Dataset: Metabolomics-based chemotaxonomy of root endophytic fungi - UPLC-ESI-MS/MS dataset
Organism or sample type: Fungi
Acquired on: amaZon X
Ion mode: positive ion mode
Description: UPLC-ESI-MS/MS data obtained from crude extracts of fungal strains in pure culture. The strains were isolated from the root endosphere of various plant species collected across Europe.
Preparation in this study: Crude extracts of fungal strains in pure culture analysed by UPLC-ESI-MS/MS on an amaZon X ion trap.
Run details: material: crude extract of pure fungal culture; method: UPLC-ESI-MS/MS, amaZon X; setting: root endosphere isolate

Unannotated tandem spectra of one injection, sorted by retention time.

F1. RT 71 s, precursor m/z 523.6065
vs > 70 %: 284.053 | s 30–70 %: 212.053,241.022,242.199,251.179,297.053,429.430 | m 10–30 %: 280.177,410.053,490.929

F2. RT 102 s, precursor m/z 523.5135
vs > 70 %: 310.959 | s 30–70 %: 274.929,279.178,296.116,336.991,353.022,398.867 | m 10–30 %: 298.956,300.146,453.834

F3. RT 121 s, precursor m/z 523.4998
vs > 70 %: 205.866,225.053 | s 30–70 %: 165.053,393.803,450.807 | m 10–30 %: 257.142,280.143,283.142,505.020 | w ≤ 10 %: 206.938

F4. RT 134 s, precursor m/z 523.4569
vs > 70 %: 300.185 | s 30–70 %: 280.085,395.241,440.959,493.240,511.084 | m 10–30 %: 269.053,277.990,295.928,504.489

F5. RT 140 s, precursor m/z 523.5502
vs > 70 %: 300.178,504.209 | s 30–70 %: 268.052,295.053,299.041,451.710,488.959 | m 10–30 %: 181.053,280.083,449.741

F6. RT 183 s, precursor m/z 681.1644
vs > 70 %: 634.053 | s 30–70 %: 664.026 | m 10–30 %: 350.021,351.855,568.959,570.649,624.491,625.019,657.021,663.303

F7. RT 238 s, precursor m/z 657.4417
vs > 70 %: 639.124 | s 30–70 %: 640.145 | m 10–30 %: 287.305,344.852,506.404,620.993 | w ≤ 10 %: 487.941,622.040,639.775,641.109

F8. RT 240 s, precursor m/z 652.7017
vs > 70 %: 616.945,635.256 | s 30–70 %: 462.408,486.772,492.024,501.334,513.897,542.562,587.963,636.260

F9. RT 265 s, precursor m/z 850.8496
vs > 70 %: 704.332 | s 30–70 %: 705.341 | m 10–30 %: 396.103,397.104,687.116,704.472,706.249,706.433,833.167 | w ≤ 10 %: 707.334

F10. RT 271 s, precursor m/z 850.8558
vs > 70 %: 704.242,705.214,705.479 | s 30–70 %: 307.678,580.649,605.116,714.995,759.095,818.273,834.115

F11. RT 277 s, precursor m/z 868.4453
vs > 70 %: 722.322 | s 30–70 %: 414.099,723.348,724.264,866.429 | m 10–30 %: 380.262,415.100,723.792,829.866,852.532

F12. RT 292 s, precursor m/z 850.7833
vs > 70 %: 704.334 | s 30–70 %: 364.153,379.153,380.023,396.172,705.375 | m 10–30 %: 497.924,704.565,706.308,815.022

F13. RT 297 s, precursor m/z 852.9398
vs > 70 %: 706.472,707.424 | s 30–70 %: 398.155 | m 10–30 %: 399.175,708.401 | w ≤ 10 %: 380.201,400.157,561.373,709.404,850.588

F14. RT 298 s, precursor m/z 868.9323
vs > 70 %: 398.182,706.334,722.431,723.414 | s 30–70 %: 399.141,707.279,724.386,850.363,851.471 | m 10–30 %: 707.448

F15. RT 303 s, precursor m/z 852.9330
vs > 70 %: 706.398,707.416 | m 10–30 %: 398.130,399.147,708.416 | w ≤ 10 %: 398.327,561.336,706.751,709.385,850.515

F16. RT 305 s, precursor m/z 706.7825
vs > 70 %: 560.262 | s 30–70 %: 398.141,561.252 | m 10–30 %: 399.131 | w ≤ 10 %: 380.196,381.137,400.089,562.293

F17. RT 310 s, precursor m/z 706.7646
vs > 70 %: 560.285 | s 30–70 %: 398.153,561.198 | m 10–30 %: 399.037,561.378,670.604,687.991 | w ≤ 10 %: 384.865,611.369,688.396

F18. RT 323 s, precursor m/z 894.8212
vs > 70 %: 782.897,875.383 | s 30–70 %: 520.022,707.330,743.960,832.147,838.304,857.055,869.709,876.401

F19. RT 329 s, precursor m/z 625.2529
vs > 70 %: 487.996,488.982,493.022 | s 30–70 %: 314.803,390.834,489.897,514.897,563.147,564.084,580.367

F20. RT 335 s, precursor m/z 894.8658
vs > 70 %: 748.318 | s 30–70 %: 748.544,749.469,750.371 | m 10–30 %: 586.241,666.991,755.281,785.148,848.942,856.901

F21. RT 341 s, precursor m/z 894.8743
vs > 70 %: 516.184,559.803,749.422,759.023,805.098,855.203 | s 30–70 %: 489.022,834.492,835.223,850.084

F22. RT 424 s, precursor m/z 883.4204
vs > 70 %: 411.003,429.041,591.226 | s 30–70 %: 558.128,734.085,838.148,839.445,839.859,846.196,864.407

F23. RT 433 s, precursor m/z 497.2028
vs > 70 %: 479.091 | m 10–30 %: 421.022,478.344,479.999 | w ≤ 10 %: 368.926,461.065,462.053,468.365,468.937,480.116

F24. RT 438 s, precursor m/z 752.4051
vs > 70 %: 396.020,396.955,690.223 | s 30–70 %: 439.931,734.247,735.137 | m 10–30 %: 440.944,689.847,691.262,733.418

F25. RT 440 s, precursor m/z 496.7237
vs > 70 %: 479.168 | s 30–70 %: 370.916,477.152,478.046 | m 10–30 %: 367.897,451.022,461.026,476.858,478.874,480.022

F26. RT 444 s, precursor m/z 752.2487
vs > 70 %: 436.957 | s 30–70 %: 337.013,396.912,437.976,438.951,439.777,652.114 | m 10–30 %: 439.952,735.349,737.397

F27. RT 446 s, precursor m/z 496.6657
vs > 70 %: 370.969 | s 30–70 %: 366.928,478.119,479.036 | m 10–30 %: 316.991,379.116,451.835,465.188,476.997,479.214

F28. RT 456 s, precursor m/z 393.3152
vs > 70 %: 262.928 | s 30–70 %: 276.884,277.025,277.928,349.178 | m 10–30 %: 131.142,250.958,306.927,331.927,351.959

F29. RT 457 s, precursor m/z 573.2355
vs > 70 %: 410.979,483.039 | s 30–70 %: 484.001,555.079 | m 10–30 %: 296.871,311.034,412.011,484.957,556.096 | w ≤ 10 %: 513.145

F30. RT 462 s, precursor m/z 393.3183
vs > 70 %: 183.053 | s 30–70 %: 363.053 | m 10–30 %: 157.989,167.865,201.053,209.053,248.865,333.022,373.926,375.116

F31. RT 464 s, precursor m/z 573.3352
vs > 70 %: 483.038 | s 30–70 %: 410.931,484.007,555.056 | m 10–30 %: 310.937,453.012,513.064,514.115,556.122,556.943

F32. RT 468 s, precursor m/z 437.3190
vs > 70 %: 302.918 | m 10–30 %: 253.865,303.964,406.957,419.984 | w ≤ 10 %: 240.991,283.021,286.959,408.897,419.014

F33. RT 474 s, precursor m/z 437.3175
vs > 70 %: 302.948 | m 10–30 %: 377.023,394.154,419.016 | w ≤ 10 %: 181.180,186.053,258.928,272.851,320.928,396.803

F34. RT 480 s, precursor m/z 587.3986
vs > 70 %: 424.991 | s 30–70 %: 310.955,569.108 | m 10–30 %: 425.987 | w ≤ 10 %: 311.994,427.031,497.013,527.023,569.989,570.201

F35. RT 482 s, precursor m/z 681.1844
vs > 70 %: 438.929,479.023 | s 30–70 %: 366.911,367.910,368.987,540.959,579.178,580.160,581.127,662.388

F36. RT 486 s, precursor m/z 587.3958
vs > 70 %: 424.986,497.027 | s 30–70 %: 310.913,569.119 | m 10–30 %: 425.984,498.032,527.018 | w ≤ 10 %: 467.059,499.055,570.050

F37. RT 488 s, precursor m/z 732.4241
vs > 70 %: 420.929,592.946,713.254 | s 30–70 %: 318.215,400.974,574.016,579.011,580.020,593.958,715.457

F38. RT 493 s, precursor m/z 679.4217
vs > 70 %: 368.937,662.241 | s 30–70 %: 366.875,395.772,478.072,524.058,556.085,597.059,661.278,663.147

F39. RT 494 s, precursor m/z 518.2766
vs > 70 %: 183.947,500.111 | s 30–70 %: 501.114 | m 10–30 %: 184.952,330.928,419.178,434.957,450.991,472.241,499.216

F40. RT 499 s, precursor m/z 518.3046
vs > 70 %: 183.943 | s 30–70 %: 374.115,482.016,498.153,500.120 | m 10–30 %: 310.053,369.960,438.740,456.872,499.117

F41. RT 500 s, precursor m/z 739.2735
vs > 70 %: 661.207,721.307,721.998 | s 30–70 %: 318.007,328.880,408.958,443.981,567.028,704.254,719.386

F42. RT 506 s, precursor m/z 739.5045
vs > 70 %: 720.081,720.362,722.192 | s 30–70 %: 392.022,526.866,558.132,678.273,703.322,721.216,721.360

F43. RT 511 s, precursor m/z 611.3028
vs > 70 %: 592.301,593.243,594.290 | s 30–70 %: 317.236,317.994,418.844,489.928,551.088,565.992,591.333

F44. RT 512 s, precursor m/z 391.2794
vs > 70 %: 345.081,373.084 | s 30–70 %: 320.961,327.039 | m 10–30 %: 181.022,194.928,250.928,265.013,317.229,363.178

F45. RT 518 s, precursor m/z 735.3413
vs > 70 %: 424.938 | s 30–70 %: 421.938,422.935,423.929 | m 10–30 %: 347.914,425.918,426.931,716.238,717.204,718.210

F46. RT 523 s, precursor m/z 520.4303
vs > 70 %: 183.953,502.183 | m 10–30 %: 503.174 | w ≤ 10 %: 184.980

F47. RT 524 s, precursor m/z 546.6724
vs > 70 %: 290.016 | m 10–30 %: 198.047,228.881,290.994,300.127,486.174,528.233,529.211 | w ≤ 10 %: 216.018,511.336

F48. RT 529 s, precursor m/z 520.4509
vs > 70 %: 183.918,502.138 | m 10–30 %: 503.223 | w ≤ 10 %: 184.965,290.980,382.880,436.810,437.080,437.989,504.055

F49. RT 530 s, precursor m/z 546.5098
vs > 70 %: 253.941,289.980,528.285,529.300 | s 30–70 %: 289.085,292.022,347.991,431.866,511.305,527.188

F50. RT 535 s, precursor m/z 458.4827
vs > 70 %: 439.019,440.168 | s 30–70 %: 184.022,201.927,202.146,282.271,429.022,440.899 | m 10–30 %: 423.091,439.897

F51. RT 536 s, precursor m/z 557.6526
vs > 70 %: 540.115 | s 30–70 %: 183.897,225.870,390.924,409.871,445.198,509.967,538.299,539.177 | m 10–30 %: 293.959

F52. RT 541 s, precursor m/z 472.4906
vs > 70 %: 216.017 | s 30–70 %: 454.199 | m 10–30 %: 198.017,455.217 | w ≤ 10 %: 198.993,217.094,282.143,300.131,436.218

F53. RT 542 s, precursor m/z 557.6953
vs > 70 %: 521.288,539.273 | s 30–70 %: 522.273,540.279 | m 10–30 %: 415.202,503.270 | w ≤ 10 %: 279.059,387.173,401.163,423.115

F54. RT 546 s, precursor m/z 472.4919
vs > 70 %: 215.996 | s 30–70 %: 197.984,454.157 | m 10–30 %: 214.999,216.991,300.110,453.109,454.304,455.228 | w ≤ 10 %: 456.117

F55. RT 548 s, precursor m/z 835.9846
vs > 70 %: 818.268 | s 30–70 %: 475.167,479.088,523.027,708.712,755.177,816.265,816.498,817.288,819.344

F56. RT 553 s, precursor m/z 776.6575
vs > 70 %: 631.316,758.441 | s 30–70 %: 317.029,461.139,481.113,483.136,632.337,759.401 | m 10–30 %: 522.223,593.291

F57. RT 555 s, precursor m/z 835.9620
vs > 70 %: 541.029,543.084,754.452,817.414,819.419 | s 30–70 %: 540.100,776.337,816.329,816.542,817.084

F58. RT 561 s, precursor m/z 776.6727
vs > 70 %: 481.071 | s 30–70 %: 317.020 | m 10–30 %: 482.149,483.117,757.300,758.457 | w ≤ 10 %: 317.965,631.343,759.422,760.360

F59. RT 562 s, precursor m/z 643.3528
vs > 70 %: 347.939,348.939,350.958 | s 30–70 %: 349.960 | m 10–30 %: 329.906,402.351,402.855,624.131,625.146,627.353

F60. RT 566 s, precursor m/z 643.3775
vs > 70 %: 347.938,348.947 | s 30–70 %: 349.955,350.956 | m 10–30 %: 330.036,369.851,402.763,571.057,583.275,624.333

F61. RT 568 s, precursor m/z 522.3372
vs > 70 %: 183.931 | s 30–70 %: 504.188 | m 10–30 %: 502.368,503.139 | w ≤ 10 %: 184.922,402.014,441.028,481.773,505.153,505.961

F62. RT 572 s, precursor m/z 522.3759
vs > 70 %: 504.152 | m 10–30 %: 183.966,505.176 | w ≤ 10 %: 203.959,243.126,438.980,460.024,465.053,503.523,506.226

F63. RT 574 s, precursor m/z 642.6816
vs > 70 %: 347.976,349.927 | s 30–70 %: 348.969,484.982,571.122,624.358,625.308 | m 10–30 %: 345.928,418.896,459.019

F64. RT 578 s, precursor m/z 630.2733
vs > 70 %: 350.958,517.097,613.318 | s 30–70 %: 318.177,352.968,517.945,612.301 | m 10–30 %: 349.893,595.201,610.465

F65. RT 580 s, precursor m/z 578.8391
vs > 70 %: 300.963 | s 30–70 %: 301.903,404.983,542.991,559.271 | m 10–30 %: 279.107,351.051,479.101,560.209,561.678

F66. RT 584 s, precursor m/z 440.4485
vs > 70 %: 340.140 | m 10–30 %: 283.102,341.139 | w ≤ 10 %: 284.066,300.082,353.055,366.279,405.025

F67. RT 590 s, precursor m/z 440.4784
vs > 70 %: 340.194 | s 30–70 %: 324.169 | m 10–30 %: 283.172,300.080,309.137,341.128,421.004,422.141,423.001 | w ≤ 10 %: 380.898

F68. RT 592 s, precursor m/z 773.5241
vs > 70 %: 771.406 | s 30–70 %: 382.988 | m 10–30 %: 659.213,755.384,756.486 | w ≤ 10 %: 268.966,527.287,641.074,685.260,686.362

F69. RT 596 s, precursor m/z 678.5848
vs > 70 %: 661.318 | s 30–70 %: 662.269 | m 10–30 %: 291.093,660.227,660.856 | w ≤ 10 %: 535.074,617.394,618.319,659.265,663.367

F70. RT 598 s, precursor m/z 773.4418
vs > 70 %: 771.473 | s 30–70 %: 383.016,455.020,754.242,755.380 | m 10–30 %: 659.253,667.241,715.301,737.382,756.360

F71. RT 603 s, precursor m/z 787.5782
vs > 70 %: 410.948,482.993 | s 30–70 %: 310.962,468.991,750.537,768.481,769.294,770.414 | m 10–30 %: 425.042,466.972

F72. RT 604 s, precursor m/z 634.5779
vs > 70 %: 617.227 | m 10–30 %: 190.990,316.897,428.068,517.116,574.477,575.145,615.345,616.857,619.366

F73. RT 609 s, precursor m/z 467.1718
vs > 70 %: 283.046 | m 10–30 %: 195.044,217.084,364.975,371.116,379.022,419.304,447.244,447.899,450.977

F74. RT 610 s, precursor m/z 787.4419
vs > 70 %: 769.360,770.405 | s 30–70 %: 658.215,704.087,750.381,751.326,767.533,768.430 | m 10–30 %: 750.186,785.456

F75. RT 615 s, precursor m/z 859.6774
vs > 70 %: 440.999 | s 30–70 %: 369.002,426.991,745.316,759.324 | m 10–30 %: 382.998,441.979,454.996,746.297,841.346

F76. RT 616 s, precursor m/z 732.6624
vs > 70 %: 715.321 | s 30–70 %: 716.340 | m 10–30 %: 547.178,651.097,715.582 | w ≤ 10 %: 627.213,649.412,674.144,713.457,714.404

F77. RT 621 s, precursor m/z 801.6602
vs > 70 %: 483.040 | s 30–70 %: 310.989,425.006,497.084 | m 10–30 %: 368.979,382.995,411.001,484.049,687.221,783.304

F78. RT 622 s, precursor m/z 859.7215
vs > 70 %: 440.997 | s 30–70 %: 368.950,383.006,745.313,759.332 | m 10–30 %: 427.008,442.050,513.210,778.339,841.381

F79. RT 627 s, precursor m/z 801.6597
vs > 70 %: 497.018,783.307,784.464 | s 30–70 %: 482.984,688.077,713.267,756.566,767.365,782.397,785.335

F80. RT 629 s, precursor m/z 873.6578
vs > 70 %: 468.988 | s 30–70 %: 454.996 | m 10–30 %: 354.951,396.983,410.968,447.086,469.986,483.029,773.312,855.343

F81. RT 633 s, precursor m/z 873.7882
vs > 70 %: 383.041,440.996,455.010,759.319 | s 30–70 %: 369.026,773.303 | m 10–30 %: 442.002,513.046,760.303,855.395

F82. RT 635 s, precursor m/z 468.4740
vs > 70 %: 368.200 | m 10–30 %: 311.119,312.166,369.195 | w ≤ 10 %: 328.131,370.204,412.321,423.109,450.094,451.173

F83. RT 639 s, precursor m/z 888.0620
vs > 70 %: 396.984,411.010,468.987 | s 30–70 %: 443.000,483.045,787.317,869.393 | m 10–30 %: 296.988,440.983,773.306

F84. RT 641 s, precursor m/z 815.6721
vs > 70 %: 383.008,425.004,497.071 | s 30–70 %: 310.977,701.291 | m 10–30 %: 384.029,426.032,498.082,527.105,797.334

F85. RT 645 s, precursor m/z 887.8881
vs > 70 %: 469.015 | s 30–70 %: 454.981,483.031 | m 10–30 %: 397.003,410.994,470.007,773.256,869.361 | w ≤ 10 %: 369.033,787.293

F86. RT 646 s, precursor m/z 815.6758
vs > 70 %: 778.438,779.493,796.460 | s 30–70 %: 382.979,424.979,497.081,797.452 | m 10–30 %: 701.216,780.464,798.381

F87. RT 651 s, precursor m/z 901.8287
vs > 70 %: 455.019 | s 30–70 %: 382.981,397.015,469.026 | m 10–30 %: 283.019,296.993,398.006,455.988,470.008,883.351

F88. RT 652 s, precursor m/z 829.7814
vs > 70 %: 410.957 | s 30–70 %: 310.904,397.003,811.349,812.397 | m 10–30 %: 296.979,424.984,469.020,483.099,810.344

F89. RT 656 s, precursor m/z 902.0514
vs > 70 %: 396.991,454.980,469.004,483.037,883.335 | s 30–70 %: 382.931,789.290,801.373,884.366 | m 10–30 %: 470.017

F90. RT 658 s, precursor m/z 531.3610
vs > 70 %: 411.119 | m 10–30 %: 412.100,451.121 | w ≤ 10 %: 367.111,406.963,413.189,427.069,452.063,453.085,511.357

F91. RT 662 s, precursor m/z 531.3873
vs > 70 %: 451.170 | s 30–70 %: 411.145,452.225 | m 10–30 %: 273.021,412.247,427.131,476.554,496.602,512.223,514.146

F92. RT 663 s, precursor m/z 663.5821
vs > 70 %: 607.318 | s 30–70 %: 523.377,543.207,549.115,550.153,551.156,628.234,644.327,645.256,647.371

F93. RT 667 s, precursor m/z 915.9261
vs > 70 %: 454.970,469.017 | s 30–70 %: 397.005,411.013 | m 10–30 %: 282.990,296.968,455.987,470.053,541.079,897.364

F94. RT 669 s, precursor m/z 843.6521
vs > 70 %: 411.006,425.015 | s 30–70 %: 310.989,482.999 | m 10–30 %: 296.961,368.983,382.982,426.008,825.327,826.336

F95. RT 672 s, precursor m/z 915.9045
vs > 70 %: 469.006 | s 30–70 %: 396.992,410.978,454.998,483.033 | m 10–30 %: 296.975,469.994,541.038,897.347,898.388

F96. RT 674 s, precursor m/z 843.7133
vs > 70 %: 410.990,424.988 | s 30–70 %: 296.943,310.977,483.090,707.317,825.337 | m 10–30 %: 426.020,708.295,826.349

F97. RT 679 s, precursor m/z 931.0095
vs > 70 %: 929.377 | s 30–70 %: 469.032,483.082 | m 10–30 %: 470.045,529.096,541.092,555.112,571.136,817.347,911.461

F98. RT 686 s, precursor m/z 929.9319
vs > 70 %: 469.033 | s 30–70 %: 411.007,483.034 | m 10–30 %: 296.960,396.991,424.984,454.969,470.007,483.977,911.387

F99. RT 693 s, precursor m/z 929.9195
vs > 70 %: 469.026 | s 30–70 %: 397.008,411.032,483.034 | m 10–30 %: 296.965,311.010,412.010,470.032,484.026,911.422

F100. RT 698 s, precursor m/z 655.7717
vs > 70 %: 375.103 | s 30–70 %: 393.116 | m 10–30 %: 376.120,377.118,394.104 | w ≤ 10 %: 249.021,251.054,252.031,305.019,378.042
